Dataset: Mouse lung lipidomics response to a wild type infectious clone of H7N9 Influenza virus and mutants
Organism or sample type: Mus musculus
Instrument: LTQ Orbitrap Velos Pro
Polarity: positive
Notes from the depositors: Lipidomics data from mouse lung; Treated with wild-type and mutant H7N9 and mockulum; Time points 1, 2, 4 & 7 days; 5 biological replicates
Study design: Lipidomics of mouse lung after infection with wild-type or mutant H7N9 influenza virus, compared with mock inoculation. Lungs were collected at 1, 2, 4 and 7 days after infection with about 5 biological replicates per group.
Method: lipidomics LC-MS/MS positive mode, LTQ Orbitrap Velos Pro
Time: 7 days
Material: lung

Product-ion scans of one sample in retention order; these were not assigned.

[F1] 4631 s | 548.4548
'305.2642' '10'
'306.2312' '11'
'341.3368' '8'
'348.3307' '7'
'416.3792' '5'
'417.4554' '9'
'418.4022' '17'
'419.3230' '6'
'448.4548' '12'
'449.3618' '44'
'461.5143' '4'
'473.5566' '4'
'475.4322' '11'
'488.5120' '13'
'489.5504' '5'
'490.4357' '15'
'491.4208' '8'
'492.4528' '5'
'493.3271' '7'
'502.4188' '5'
'503.4561' '7'
'504.5560' '5'
'512.4746' '7'
'513.3483' '7'
'530.4059' '100'
'531.4522' '41'
'532.2766' '4'
'539.7629' '4'

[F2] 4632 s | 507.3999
'195.1340' '2'
'253.0655' '2'
'349.3450' '2'
'379.2446' '2'
'407.4137' '3'
'419.3493' '3'
'447.4490' '11'
'448.4338' '9'
'449.3755' '9'
'450.2302' '6'
'461.4066' '14'
'462.4087' '100'
'463.4341' '3'
'471.5589' '10'
'472.3871' '2'
'489.4823' '69'
'490.4366' '13'

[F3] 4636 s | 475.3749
'113.1120' '7'
'141.0292' '14'
'149.0915' '5'
'155.1420' '8'
'169.1510' '10'
'237.0597' '8'
'238.1267' '5'
'239.1537' '4'
'289.1269' '18'
'303.1751' '18'
'307.2094' '11'
'313.0969' '4'
'317.2123' '15'
'321.2531' '9'
'335.3737' '7'
'343.2979' '4'
'363.2730' '17'
'387.1482' '5'
'399.3456' '4'
'415.3817' '8'
'417.4255' '12'
'419.2681' '100'
'431.4979' '4'
'433.2993' '4'
'439.4128' '4'
'440.3092' '3'
'457.4823' '53'
'458.4153' '11'

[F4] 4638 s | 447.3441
'85.1021' '16'
'99.0904' '16'
'141.0503' '63'
'148.9903' '6'
'289.0672' '100'
'307.1216' '30'

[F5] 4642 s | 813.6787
'183.9899' '100'
'628.5634' '15'
'795.1212' '5'
'795.8225' '24'

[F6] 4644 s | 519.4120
'123.1450' '6'
'207.1507' '5'
'253.1497' '5'
'255.1194' '6'
'283.0953' '6'
'337.2264' '5'
'373.3175' '4'
'387.2405' '7'
'389.4321' '5'
'415.3890' '5'
'420.4548' '11'
'425.3326' '4'
'431.3581' '7'
'443.4038' '10'
'445.4113' '9'
'457.4823' '6'
'459.3371' '20'
'460.8687' '12'
'461.5388' '13'
'473.5053' '7'
'474.3940' '15'
'477.5541' '8'
'483.5065' '11'
'484.3342' '8'
'500.7235' '20'
'501.4982' '100'
'502.3531' '23'
'503.2659' '5'

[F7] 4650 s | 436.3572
'100.0503' '62'
'322.8512' '6'
'324.1793' '4'
'324.9737' '8'
'337.2606' '4'
'376.3117' '4'
'377.3109' '2'
'378.2807' '4'
'389.4506' '2'
'391.2423' '100'
'392.3048' '2'
'417.4269' '6'
'418.3335' '22'
'419.2916' '11'

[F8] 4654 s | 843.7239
'184.0205' '100'
'185.1691' '2'
'337.2648' '3'
'657.4972' '3'
'711.4398' '2'
'727.6614' '4'
'744.9663' '2'
'755.5652' '3'
'756.6421' '2'
'758.6649' '3'
'767.6976' '3'
'769.6802' '6'
'782.0713' '2'
'783.5103' '8'
'784.4515' '6'
'786.2748' '2'
'800.4518' '2'
'807.8159' '6'
'808.7806' '2'
'813.9872' '2'
'825.7726' '75'
'826.7391' '5'
'834.1654' '2'

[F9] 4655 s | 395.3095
'109.0669' '8'
'111.1473' '4'
'123.0814' '9'
'125.0969' '5'
'137.1409' '7'
'151.1584' '9'
'165.1872' '7'
'179.0051' '5'
'191.1661' '4'
'193.1345' '7'
'233.2108' '4'
'235.2411' '4'
'239.2196' '4'
'267.2812' '4'
'293.3082' '4'
'295.2363' '4'
'307.2660' '4'
'317.3400' '4'
'319.0138' '5'
'321.2826' '6'
'331.3326' '4'
'335.3214' '21'
'337.2572' '7'
'349.2208' '12'
'353.2495' '6'
'359.3094' '24'
'377.3104' '100'
'378.2646' '6'

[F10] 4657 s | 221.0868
'90.9520' '3'
'102.9520' '5'
'104.9676' '13'
'116.9676' '10'
'118.9832' '100'
'132.9987' '6'
'136.9937' '2'
'161.0298' '49'
'179.0404' '20'
'221.0865' '69'

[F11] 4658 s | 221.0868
'109.0765' '5'
'118.9585' '7'
'121.0698' '5'
'125.0585' '8'
'132.9855' '4'
'147.1406' '3'
'151.1655' '5'
'158.8113' '2'
'161.0682' '34'
'163.1753' '13'
'164.1493' '3'
'165.0273' '7'
'175.1597' '13'
'177.0806' '8'
'179.1531' '17'
'193.1222' '12'
'199.2100' '5'
'203.1237' '100'
'203.9875' '3'

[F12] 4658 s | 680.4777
'100.1117' '75'
'164.8504' '5'
'176.8207' '6'
'197.7839' '6'
'268.3252' '6'
'297.2479' '6'
'326.3027' '6'
'434.4437' '6'
'488.4700' '6'
'494.2509' '17'
'496.2660' '15'
'512.2643' '14'
'549.3085' '16'
'550.3132' '100'
'568.3245' '14'
'605.3699' '10'
'606.3749' '95'
'662.4346' '42'

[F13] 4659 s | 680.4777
'376.2275' '2'
'423.0940' '3'
'487.0554' '2'
'511.3353' '2'
'525.3082' '3'
'546.8009' '2'
'549.2578' '3'
'550.3926' '2'
'568.4441' '6'
'577.1758' '3'
'593.1819' '2'
'604.3942' '2'
'605.5732' '4'
'606.5353' '11'
'608.3239' '10'
'617.6051' '6'
'620.4766' '7'
'622.4980' '6'
'623.5947' '3'
'624.4645' '26'
'626.9939' '5'
'635.5354' '3'
'636.5157' '2'
'644.6660' '4'
'645.5331' '8'
'661.8656' '8'
'662.5393' '100'
'663.6305' '25'

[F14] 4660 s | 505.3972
'221.1969' '5'
'266.9603' '5'
'281.2928' '7'
'282.8828' '5'
'301.1956' '8'
'313.2760' '6'
'314.1057' '5'
'343.3045' '7'
'347.4067' '7'
'357.2291' '5'
'364.3689' '5'
'407.4313' '6'
'410.3524' '8'
'415.2461' '6'
'417.3383' '14'
'428.1691' '6'
'429.3117' '8'
'445.4785' '18'
'446.8531' '6'
'447.4587' '21'
'448.4454' '6'
'459.5161' '14'
'460.4591' '8'
'463.5490' '6'
'471.4298' '6'
'487.4663' '100'
'488.2689' '8'
'497.1666' '25'

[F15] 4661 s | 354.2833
'103.0611' '100'
'175.0718' '73'
'337.2434' '32'

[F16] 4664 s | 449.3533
'123.1612' '5'
'141.0674' '83'
'142.0967' '59'
'143.1508' '21'
'148.9144' '6'
'150.0711' '5'
'249.2879' '4'
'289.2369' '42'
'290.1741' '93'
'291.1518' '100'
'305.2354' '3'
'307.2054' '10'
'308.2563' '28'
'309.2035' '34'
'333.3392' '7'
'373.4123' '4'
'375.4002' '5'
'389.2799' '14'
'391.3766' '12'
'393.3795' '4'
'403.4418' '4'
'407.3692' '3'
'413.4543' '11'
'430.6795' '12'
'431.3987' '77'
'432.3976' '15'
'433.2886' '10'
'440.7224' '4'

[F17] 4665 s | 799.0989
'100.1117' '19'
'146.9806' '10'
'170.8476' '4'
'184.0721' '100'
'185.0757' '6'
'199.8118' '4'
'263.3191' '4'
'264.1230' '6'
'314.9243' '8'
'327.7101' '4'
'392.8933' '4'
'429.0620' '38'
'467.8728' '4'
'540.7870' '4'
'739.5665' '8'
'787.7463' '4'

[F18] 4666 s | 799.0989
'183.9977' '43'
'411.0455' '10'
'429.1330' '14'
'524.6915' '6'
'525.5658' '6'
'553.2754' '6'
'587.2533' '7'
'593.4774' '7'
'605.1741' '6'
'657.6450' '17'
'667.5127' '8'
'669.5006' '8'
'681.6709' '7'
'713.0726' '7'
'721.7092' '7'
'725.7180' '7'
'738.6689' '15'
'739.6195' '82'
'740.6707' '53'
'741.6504' '18'
'753.7653' '13'
'755.7084' '24'
'756.8160' '8'
'762.9393' '8'
'763.8364' '9'
'780.7467' '72'
'781.8424' '100'
'782.7557' '8'

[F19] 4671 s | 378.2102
'95.1160' '6'
'97.0966' '9'
'99.1139' '10'
'100.1257' '18'
'101.1327' '16'
'109.1048' '8'
'113.0553' '15'
'115.0050' '14'
'122.9959' '11'
'124.9950' '5'
'137.1170' '5'
'139.0654' '5'
'140.9973' '6'
'195.1337' '6'
'213.1490' '6'
'248.1608' '12'
'275.1126' '5'
'304.3185' '5'
'315.2873' '11'
'318.2155' '20'
'319.2852' '8'
'320.2065' '7'
'333.2769' '10'
'342.3027' '11'
'343.1853' '10'
'359.4395' '24'
'360.2996' '100'
'361.2667' '57'

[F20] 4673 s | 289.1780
'106.0928' '41'
'107.0770' '18'
'149.0653' '5'
'155.0521' '5'
'158.0754' '4'
'163.1502' '10'
'165.1452' '7'
'177.1012' '7'
'178.0985' '3'
'179.1564' '7'
'191.1339' '8'
'195.1777' '4'
'201.1266' '9'
'205.1761' '4'
'225.0403' '5'
'227.2014' '8'
'228.1569' '4'
'229.0182' '60'
'230.0538' '11'
'231.1099' '7'
'232.1866' '4'
'243.2286' '15'
'244.1324' '3'
'247.1419' '15'
'252.9932' '6'
'261.2130' '7'
'271.1869' '100'
'272.1207' '18'

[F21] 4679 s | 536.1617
'100.1117' '9'
'147.0648' '3'
'149.0440' '52'
'167.0545' '12'
'221.0830' '11'
'223.0620' '10'
'225.0414' '4'
'239.0931' '7'
'281.0497' '75'
'299.0602' '100'
'326.9636' '6'
'341.0161' '10'
'344.9743' '23'
'355.0663' '2'
'359.0266' '15'
'415.0342' '43'
'417.8533' '3'
'476.8679' '2'
'503.1008' '2'

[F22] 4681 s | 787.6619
'183.9971' '100'
'184.8461' '4'
'601.7092' '2'
'602.6437' '2'
'657.5305' '2'
'699.6687' '3'
'727.7874' '8'
'728.7468' '3'
'729.5776' '5'
'743.3197' '2'
'751.7759' '3'
'769.1141' '5'
'769.8770' '42'
'770.8680' '4'

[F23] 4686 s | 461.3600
'97.0829' '3'
'100.1116' '13'
'101.1148' '4'
'123.1158' '3'
'149.0224' '100'
'167.0317' '4'
'218.1251' '3'
'226.9891' '2'
'254.8938' '3'
'255.1185' '6'
'329.1562' '3'
'366.1893' '3'
'368.4331' '3'
'387.1703' '8'
'389.2481' '6'
'390.4400' '3'
'395.1767' '2'
'404.7870' '3'
'455.4403' '3'

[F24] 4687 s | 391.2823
'113.0586' '35'
'148.9537' '95'
'166.9595' '20'
'261.0750' '25'
'279.1263' '100'
'279.9163' '3'
'373.3899' '12'

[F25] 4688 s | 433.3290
'85.0829' '29'
'99.0761' '15'
'127.0394' '55'
'141.0726' '65'
'148.9780' '20'
'208.9748' '6'
'210.9583' '6'
'275.0470' '94'
'287.0647' '2'
'289.0875' '100'
'293.1320' '23'
'307.1661' '23'
'318.9161' '7'
'320.8964' '63'
'321.9789' '5'
'322.9201' '43'
'345.0483' '2'
'375.2251' '5'
'391.3792' '2'
'405.4632' '2'
'414.4857' '4'
'415.3775' '27'
'416.3509' '11'

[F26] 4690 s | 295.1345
'123.0593' '5'
'137.0926' '4'
'149.1298' '7'
'151.1486' '2'
'159.1300' '3'
'165.1165' '3'
'177.0789' '4'
'179.0582' '5'
'181.1644' '3'
'183.1610' '5'
'192.9825' '5'
'195.2204' '3'
'207.0617' '10'
'211.1791' '3'
'219.1266' '4'
'221.2029' '4'
'223.1194' '3'
'235.0871' '17'
'235.9828' '4'
'237.0789' '100'
'249.1445' '7'
'251.2073' '3'
'253.1277' '5'
'259.2828' '10'
'263.2813' '3'
'267.2160' '4'
'277.2052' '90'
'278.2254' '4'

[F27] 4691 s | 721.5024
'184.1025' '52'
'185.1168' '12'
'225.1882' '6'
'311.2493' '10'
'350.3672' '6'
'475.4268' '8'
'489.3734' '6'
'531.4273' '7'
'535.5737' '6'
'559.3841' '6'
'575.4479' '9'
'578.6556' '14'
'589.7988' '8'
'591.5787' '16'
'595.4739' '9'
'597.6312' '8'
'623.6140' '8'
'645.3214' '10'
'647.4236' '10'
'661.6439' '39'
'663.6499' '6'
'665.4773' '10'
'685.7238' '9'
'686.6542' '6'
'689.5752' '8'
'702.8015' '17'
'703.7244' '100'
'704.6102' '16'

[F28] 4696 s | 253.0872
'100.1386' '2'
'123.0876' '4'
'137.0863' '3'
'169.0323' '6'
'179.1286' '3'
'193.0592' '13'
'195.0077' '20'
'197.0888' '5'
'207.2355' '8'
'210.9789' '100'
'211.8144' '3'
'217.1697' '14'
'225.1762' '4'
'235.1474' '56'
'236.1107' '5'

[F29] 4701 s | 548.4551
'123.1105' '5'
'291.2312' '7'
'305.2221' '10'
'306.1818' '14'
'341.2608' '5'
'380.3977' '5'
'418.3390' '13'
'447.4488' '6'
'448.3295' '15'
'449.4653' '35'
'460.5346' '6'
'472.4337' '5'
'474.2853' '4'
'475.3479' '16'
'488.4607' '13'
'489.3855' '9'
'490.3923' '19'
'491.3188' '9'
'492.4701' '5'
'502.5982' '6'
'503.5117' '11'
'505.5186' '5'
'512.5013' '13'
'513.2762' '6'
'520.6345' '5'
'530.4630' '100'
'531.4353' '41'
'540.0500' '5'

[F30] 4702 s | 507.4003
'251.1579' '2'
'253.1146' '3'
'337.3482' '3'
'363.2806' '3'
'377.3362' '2'
'405.2962' '3'
'419.2599' '5'
'433.4631' '3'
'445.4954' '2'
'447.2927' '16'
'448.3535' '11'
'449.2809' '13'
'450.1014' '9'
'461.3276' '10'
'462.3674' '100'
'463.2299' '4'
'465.4983' '3'
'471.3491' '10'
'475.4503' '2'
'488.5472' '8'
'489.4334' '69'
'490.3202' '12'

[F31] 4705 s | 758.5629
'184.0086' '100'
'221.0957' '2'
'265.0540' '3'
'281.0258' '43'
'282.0944' '4'
'299.1508' '2'
'341.0535' '9'
'355.0856' '9'
'364.2881' '4'
'392.3411' '7'
'420.4195' '3'
'429.0681' '31'
'430.0773' '3'
'503.1128' '46'
'504.1330' '7'
'617.6763' '3'
'698.9225' '8'
'699.6804' '16'
'700.6945' '3'
'723.6693' '3'
'739.9397' '11'
'740.8153' '28'
'741.6664' '6'

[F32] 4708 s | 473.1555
'100.1117' '4'
'103.0750' '16'
'116.9674' '16'
'123.0409' '2'
'134.9779' '3'
'167.1534' '3'
'195.0348' '100'
'197.0766' '2'
'237.0814' '35'
'267.1206' '4'
'361.1538' '7'
'405.1053' '2'
'417.2164' '11'

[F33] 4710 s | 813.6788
'184.0496' '100'
'628.5796' '18'
'753.6533' '6'
'754.6134' '2'
'794.8762' '3'
'795.7997' '32'
'796.7631' '2'

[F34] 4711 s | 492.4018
'447.5044' '13'
'448.3964' '100'
'475.4399' '11'

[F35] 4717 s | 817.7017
'183.9765' '100'
'184.9750' '21'
'186.0011' '6'
'632.7152' '3'
'676.8575' '3'
'677.7552' '4'
'729.7568' '3'
'757.6980' '5'
'758.7007' '3'
'759.5367' '7'
'771.6533' '4'
'781.8146' '2'
'782.8151' '2'
'799.0847' '10'
'799.8434' '33'
'800.7788' '5'

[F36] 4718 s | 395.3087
'95.1073' '6'
'109.1397' '6'
'137.1645' '6'
'139.1169' '3'
'151.1664' '13'
'193.1187' '8'
'221.2050' '3'
'233.1897' '4'
'253.2216' '4'
'261.2864' '4'
'263.3211' '4'
'267.3189' '4'
'293.2770' '7'
'295.3451' '4'
'307.3438' '9'
'317.3107' '3'
'333.3154' '6'
'335.2901' '20'
'336.3435' '4'
'337.1932' '11'
'349.2917' '5'
'351.3402' '4'
'353.2303' '5'
'359.2910' '19'
'360.1958' '3'
'367.3003' '4'
'377.3100' '100'
'378.3219' '13'

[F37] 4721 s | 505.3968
'151.1765' '5'
'156.0813' '4'
'181.1636' '5'
'279.2888' '4'
'307.1678' '4'
'311.2768' '4'
'312.9958' '4'
'323.0383' '4'
'325.2863' '4'
'370.2972' '5'
'403.4671' '5'
'405.4205' '8'
'411.3938' '5'
'417.4121' '9'
'428.2097' '4'
'431.2524' '8'
'435.4583' '4'
'445.4387' '22'
'446.5346' '17'
'447.2645' '15'
'448.3100' '5'
'449.4789' '5'
'459.3488' '8'
'460.4427' '7'
'470.3826' '9'
'487.4418' '100'
'488.4831' '11'
'496.9709' '4'

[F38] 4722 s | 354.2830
'103.0743' '100'
'175.0797' '68'
'337.2726' '30'

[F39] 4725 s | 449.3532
'99.1074' '28'
'100.1235' '10'
'141.0856' '76'
'142.0770' '63'
'143.1777' '14'
'150.1181' '5'
'151.1181' '5'
'288.3275' '4'
'289.2435' '41'
'290.2253' '100'
'291.1572' '89'
'307.2180' '8'
'308.3014' '36'
'309.2074' '31'
'349.3230' '5'
'361.2985' '5'
'375.2605' '4'
'387.3481' '6'
'389.3222' '24'
'390.2552' '4'
'391.3672' '13'
'403.4709' '6'
'405.4781' '5'
'407.1010' '7'
'413.3864' '8'
'430.7259' '7'
'432.5207' '7'
'433.2187' '9'

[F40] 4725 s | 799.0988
'96.9584' '3'
'100.1115' '13'
'120.9654' '5'
'146.9806' '13'
'184.0720' '100'
'185.0773' '6'
'199.9247' '3'
'214.1059' '4'
'264.2679' '4'
'314.9201' '8'
'375.0080' '3'
'427.0583' '4'
'428.0660' '6'
'429.0622' '24'
'448.1539' '3'
'460.2171' '3'
'510.6749' '4'
'557.1397' '3'
'593.5866' '6'
'727.3261' '3'
'739.5565' '9'
'740.5657' '6'

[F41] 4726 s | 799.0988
'183.9845' '23'
'321.3627' '4'
'411.1048' '5'
'429.1329' '5'
'459.4417' '4'
'593.4758' '4'
'604.8713' '6'
'657.7190' '15'
'658.6559' '10'
'705.6567' '5'
'710.7408' '5'
'711.7598' '4'
'737.7346' '4'
'738.7673' '8'
'739.7344' '100'
'740.7542' '41'
'741.5962' '11'
'745.9026' '5'
'753.2747' '5'
'755.5438' '8'
'756.6451' '10'
'763.0638' '4'
'763.7114' '8'
'765.6387' '8'
'766.5266' '4'
'780.7823' '48'
'781.7429' '61'
'782.7075' '5'

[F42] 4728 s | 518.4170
'123.0893' '7'
'183.1319' '7'
'255.2202' '8'
'327.2326' '6'
'373.2285' '7'
'388.3294' '7'
'397.0082' '8'
'401.2598' '12'
'419.3429' '84'
'430.5180' '12'
'431.2809' '8'
'444.6502' '9'
'455.4909' '11'
'456.4537' '7'
'458.4357' '25'
'459.4106' '11'
'460.4947' '22'
'461.4697' '12'
'462.4927' '10'
'472.4336' '7'
'473.4103' '46'
'474.4238' '14'
'482.5030' '9'
'483.3584' '25'
'490.3313' '8'
'499.4540' '24'
'500.4372' '100'
'501.3631' '93'

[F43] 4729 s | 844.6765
'183.9914' '100'
'185.0147' '5'
'393.1534' '3'
'659.6967' '6'
'756.6415' '2'
'770.6085' '3'
'784.7125' '6'
'786.9584' '3'
'826.7692' '28'
'827.6331' '6'

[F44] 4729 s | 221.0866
'90.9519' '2'
'102.9519' '3'
'104.9675' '8'
'116.9675' '5'
'118.9831' '66'
'132.9986' '4'
'136.9935' '2'
'160.9258' '2'
'161.0297' '45'
'179.0402' '15'
'221.0865' '100'

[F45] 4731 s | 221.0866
'95.1014' '3'
'107.0073' '2'
'109.1236' '16'
'113.1220' '3'
'121.1536' '7'
'123.1673' '4'
'137.1010' '4'
'139.0719' '3'
'145.1537' '2'
'149.1245' '4'
'151.1856' '9'
'160.2062' '3'
'161.1234' '40'
'163.1715' '26'
'164.0946' '10'
'165.1957' '13'
'175.1900' '15'
'176.1860' '2'
'177.1119' '4'
'178.2121' '3'
'179.1572' '19'
'193.2149' '21'
'203.1074' '100'
'204.0632' '11'

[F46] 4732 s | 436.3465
'100.1063' '52'
'279.1452' '2'
'322.6952' '6'
'323.8977' '3'
'324.9686' '4'
'337.3431' '2'
'373.3326' '3'
'376.3822' '3'
'377.2516' '2'
'378.1926' '3'
'391.3064' '100'
'394.3060' '2'
'401.2626' '2'
'418.3658' '27'
'419.4052' '9'

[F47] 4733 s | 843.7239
'183.9991' '100'
'185.0171' '2'
'392.9528' '6'
'561.4402' '2'
'649.4615' '3'
'713.5989' '3'
'743.8796' '3'
'755.7198' '3'
'758.7638' '7'
'781.7117' '2'
'783.7184' '10'
'784.6642' '3'
'785.7620' '5'
'786.9259' '2'
'797.8107' '2'
'808.0544' '5'
'809.5587' '2'
'813.5991' '2'
'825.2257' '6'
'825.8715' '52'
'826.9484' '4'

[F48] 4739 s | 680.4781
'311.3371' '2'
'487.1312' '5'
'536.1278' '3'
'559.3744' '2'
'563.5497' '2'
'568.4514' '3'
'575.5187' '3'
'577.4938' '3'
'592.6832' '4'
'598.9488' '3'
'602.5223' '3'
'606.5457' '5'
'608.4624' '7'
'617.6989' '4'
'620.5283' '6'
'621.4204' '5'
'622.5052' '6'
'623.4739' '9'
'624.4354' '35'
'627.0732' '11'
'634.5978' '2'
'635.8053' '5'
'644.7171' '6'
'645.6050' '4'
'652.7445' '3'
'661.8384' '6'
'662.5181' '100'
'663.5893' '26'

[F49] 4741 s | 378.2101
'99.1185' '17'
'109.1254' '6'
'113.1164' '7'
'115.0618' '14'
'123.0571' '14'
'141.0387' '9'
'171.0704' '7'
'179.0857' '6'
'183.1510' '5'
'195.1481' '6'
'248.0983' '17'
'264.1857' '6'
'279.2554' '5'
'289.2877' '7'
'315.1862' '6'
'318.0828' '25'
'319.0696' '15'
'320.2350' '14'
'321.2491' '6'
'333.2177' '13'
'334.2857' '7'
'336.2741' '9'
'342.3611' '14'
'343.1787' '11'
'359.3205' '21'
'360.2816' '100'
'361.2057' '43'
'362.0880' '7'

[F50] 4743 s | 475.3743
'141.0338' '17'
'148.9536' '9'
'155.1130' '11'
'167.1552' '5'
'169.2022' '8'
'237.0733' '7'
'238.1293' '7'
'239.1328' '10'
'253.1934' '4'
'269.1330' '6'
'289.1446' '16'
'303.0537' '16'
'307.2171' '14'
'317.1908' '9'
'321.1905' '8'
'335.1695' '10'
'343.3122' '5'
'363.1880' '12'
'387.3263' '5'
'399.3276' '4'
'401.0414' '5'
'412.3688' '4'
'415.2472' '12'
'417.3141' '11'
'419.2604' '100'
'439.3742' '5'
'457.4198' '66'
'458.3838' '9'

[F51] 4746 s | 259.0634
'117.1586' '7'
'129.0478' '9'
'133.1699' '10'
'135.1614' '7'
'139.1546' '5'
'147.1403' '7'
'153.1012' '6'
'157.0261' '21'
'160.1413' '5'
'161.2064' '18'
'171.1328' '14'
'175.1437' '21'
'183.1241' '9'
'185.1471' '22'
'187.1529' '6'
'193.2252' '5'
'198.1774' '18'
'199.1399' '33'
'202.0402' '12'
'203.1737' '19'
'211.2585' '7'
'216.2417' '27'
'217.1529' '83'
'223.2035' '7'
'231.0851' '46'
'231.8105' '6'
'241.1463' '100'
'242.1517' '38'
